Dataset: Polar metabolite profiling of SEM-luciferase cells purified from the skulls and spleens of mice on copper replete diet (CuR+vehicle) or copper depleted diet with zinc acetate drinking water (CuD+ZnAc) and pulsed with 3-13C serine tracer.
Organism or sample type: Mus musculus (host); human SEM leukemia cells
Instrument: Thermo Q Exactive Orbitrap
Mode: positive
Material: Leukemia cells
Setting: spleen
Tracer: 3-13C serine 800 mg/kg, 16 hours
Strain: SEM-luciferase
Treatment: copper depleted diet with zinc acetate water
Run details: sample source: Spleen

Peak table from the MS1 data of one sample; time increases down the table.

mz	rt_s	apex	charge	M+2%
304.055	621	1.3e5	-	-
331.063	621	1.3e5	-	-
112.095	621	1.2e5	-	-
389.061	621	1.1e5	-	-
380.318	621	1.0e5	-	-
317.035	621	9.0e4	-	-
366.281	621	8.4e4	-	-
383.099	621	7.8e4	-	-
431.055	621	7.7e4	-	-
338.144	621	7.3e4	-	-
274.967	622	1.1e5	-	-
249.054	622	1.1e5	-	-
327.018	622	1.0e5	-	-
419.091	622	8.8e4	-	-
166.097	622	7.0e4	-	-
258.162	622	6.6e4	-	-
303.071	624	1.9e5	-	-
232.038	624	8.7e4	-	-
222.146	624	7.8e4	-	-
165.050	625	1.3e5	-	-
446.993	625	1.0e5	-	-
226.053	626	1.6e5	-	-
355.011	626	1.4e5	-	-
498.941	626	7.0e4	-	-
399.373	626	6.9e4	-	-
365.064	627	5.3e5	1	-
363.076	627	3.4e5	-	-
482.968	627	2.8e5	-	-
246.979	627	2.1e5	-	-
335.045	627	1.9e5	-	-
196.982	627	1.5e5	-	-
381.083	627	1.1e5	-	-
258.053	627	1.1e5	-	-
143.081	627	8.3e4	-	-
149.063	627	8.3e4	-	-
468.972	627	7.9e4	-	-
213.214	627	7.7e4	-	-
268.959	628	2.4e5	-	-
162.997	628	1.1e5	-	-
614.450	628	1.1e5	-	-
442.038	628	9.5e4	-	-
124.112	628	9.4e4	-	-
589.010	629	3.0e5	-	-
403.096	629	1.1e5	-	-
279.061	629	9.5e4	-	-
736.510	629	9.0e4	-	-
432.256	629	8.6e4	-	-
260.178	629	8.5e4	-	-
433.306	629	7.9e4	-	-
415.367	631	7.7e4	-	-
261.053	632	1.1e5	-	-
345.065	632	9.7e4	-	-
470.977	632	7.7e4	-	-
382.059	633	5.2e5	-	-
403.063	633	1.9e5	-	-
405.991	633	1.4e5	-	-
489.056	633	1.2e5	-	-
759.944	633	8.9e4	-	-
610.992	633	8.7e4	-	-
337.315	633	7.7e4	-	-
356.152	633	7.5e4	-	-
208.131	633	7.1e4	-	-
410.051	633	6.5e4	-	-
291.120	634	4.8e5	-	-
148.096	634	8.6e4	-	-
142.158	634	8.2e4	-	-
217.079	634	8.0e4	-	-
207.122	634	7.2e4	-	-
299.150	635	9.2e4	-	-
258.162	635	8.2e4	-	-
737.961	636	3.1e5	1	24
381.063	636	1.8e5	-	-
130.086	636	8.3e4	-	-
178.158	636	7.8e4	-	-
383.063	636	7.4e4	-	-
529.954	638	4.7e5	-	-
627.915	638	3.7e5	1	18
551.918	638	3.5e5	1	-
364.049	638	3.3e5	-	-
426.966	638	1.9e5	-	-
545.925	638	1.3e5	-	-
649.898	638	8.5e4	-	-
150.054	638	7.7e4	-	-
546.965	639	1.5e5	-	-
395.978	639	1.4e5	-	-
152.056	639	1.0e5	-	-
392.028	639	9.9e4	-	-
512.383	639	8.7e4	-	-
124.112	639	8.2e4	-	-
128.107	639	8.1e4	-	-
238.085	640	7.6e4	-	-
153.065	640	6.5e4	-	-
510.978	641	9.7e4	-	-
368.079	641	6.8e4	-	-
172.188	642	1.3e5	-	-
387.015	642	1.1e5	-	-
285.196	642	7.5e4	-	-
100.075	642	6.6e4	-	-
150.997	642	6.3e4	-	-
463.045	643	1.2e5	-	-
